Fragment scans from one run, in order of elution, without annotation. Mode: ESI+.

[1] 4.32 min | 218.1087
{"data": [[176.9718, 10], [202.0775, 18], [203.0855, 247], [218.1091, 999]]}

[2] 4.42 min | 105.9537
{"data": [[64.9277, 999]]}

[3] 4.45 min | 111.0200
{"data": [[70.9421, 127], [70.9582, 114], [77.9990, 94], [87.0041, 999], [88.0043, 827], [89.0020, 153], [96.0095, 73], [97.0096, 410], [98.0073, 43]]}

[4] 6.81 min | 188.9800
{"data": [[120.9639, 43], [121.0289, 52], [123.9644, 97], [130.9156, 41], [149.0235, 999], [151.0258, 55], [165.0792, 49], [166.9877, 68], [167.0554, 223], [169.0355, 67]]}

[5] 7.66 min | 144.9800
{"data": [[62.9295, 193], [103.9555, 124], [121.9661, 999], [144.9822, 53]]}

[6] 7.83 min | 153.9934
{"data": [[71.9406, 999], [72.9374, 202], [89.0021, 695], [90.0007, 135], [98.0073, 379], [101.0113, 237], [112.9668, 887], [113.9637, 353], [117.9594, 190], [130.9774, 274]]}

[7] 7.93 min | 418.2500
{"data": [[58.9587, 52], [64.9779, 49], [215.8735, 51], [314.0261, 59], [373.3491, 49], [387.2032, 51], [402.6775, 55], [403.2242, 999], [418.2483, 659]]}

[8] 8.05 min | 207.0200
{"data": [[115.9641, 999], [116.9724, 53], [133.9747, 301], [156.9907, 42], [165.9912, 72], [184.0016, 108]]}

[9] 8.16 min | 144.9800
{"data": [[62.9295, 175], [103.9556, 124], [121.9662, 999], [144.9822, 50]]}

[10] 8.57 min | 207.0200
{"data": [[115.9642, 999], [116.9723, 48], [133.9747, 322], [156.9912, 48], [165.9911, 75], [184.0017, 125]]}

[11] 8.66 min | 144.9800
{"data": [[62.9295, 196], [103.9556, 143], [121.9662, 999], [144.9822, 49]]}

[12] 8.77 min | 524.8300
{"data": [[72.0504, 64], [80.1026, 61], [137.0698, 60], [140.9495, 56], [184.8891, 999], [252.8764, 547], [320.8650, 274]]}

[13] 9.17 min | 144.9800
{"data": [[62.9295, 190], [103.9556, 140], [121.9662, 999], [144.9823, 48]]}

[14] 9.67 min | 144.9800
{"data": [[62.9295, 173], [103.9555, 129], [121.9661, 999], [144.9821, 61]]}

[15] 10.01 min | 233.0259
{"data": [[54.0397, 46], [57.9566, 47], [87.9772, 483], [104.0084, 999], [147.0144, 298], [210.8995, 117]]}

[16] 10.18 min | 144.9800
{"data": [[62.9295, 176], [103.9556, 136], [121.9662, 999], [144.9823, 56]]}

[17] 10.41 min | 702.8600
{"data": [[90.9768, 400], [113.1045, 61], [130.9318, 60], [146.0770, 66], [158.9645, 571], [226.9517, 999], [264.1649, 76], [295.9812, 66], [362.9264, 82], [543.6621, 67]]}

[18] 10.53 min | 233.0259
{"data": [[84.1054, 53], [87.9772, 487], [104.0083, 999], [105.0034, 131], [147.0139, 145], [174.1284, 70], [176.9901, 61], [210.8987, 104]]}

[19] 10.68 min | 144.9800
{"data": [[62.9295, 191], [103.9556, 144], [121.9662, 999], [144.9822, 47]]}

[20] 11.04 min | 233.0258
{"data": [[60.9913, 72], [87.9772, 568], [104.0084, 999], [105.0039, 91], [147.0146, 244], [164.1763, 63], [187.8828, 102], [213.9590, 71]]}

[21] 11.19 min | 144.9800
{"data": [[62.9295, 203], [103.9556, 142], [121.9662, 999], [144.9822, 47]]}

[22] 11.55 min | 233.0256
{"data": [[79.0693, 58], [87.9769, 621], [104.0083, 999], [147.0141, 152]]}

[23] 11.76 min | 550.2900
{"data": [[64.9779, 61], [75.9469, 53], [76.8777, 45], [90.9766, 999], [151.8390, 63], [158.9642, 517], [226.9512, 336], [358.3038, 65], [467.3790, 66]]}

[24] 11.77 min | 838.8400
{"data": [[90.9767, 438], [158.9642, 552], [226.9516, 999], [294.9385, 42], [362.9266, 160], [430.9140, 86]]}

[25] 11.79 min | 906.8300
{"data": [[90.9767, 438], [158.9641, 510], [226.9516, 999], [362.9265, 166], [430.9136, 102]]}

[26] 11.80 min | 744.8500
{"data": [[64.9778, 609], [90.9767, 52], [158.9644, 48], [200.9522, 999], [226.9518, 52], [336.9274, 256]]}

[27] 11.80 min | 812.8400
{"data": [[64.9778, 516], [90.9768, 86], [158.9642, 43], [200.9523, 999], [226.9517, 97], [336.9276, 254]]}

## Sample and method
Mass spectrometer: Q Exactive
Preparation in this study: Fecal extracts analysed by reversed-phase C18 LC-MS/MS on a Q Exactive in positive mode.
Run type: standard
Data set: ONR Primary - Rat - fecal
Keywords: ONR, Stool, metabolomics, sleep, GNPS
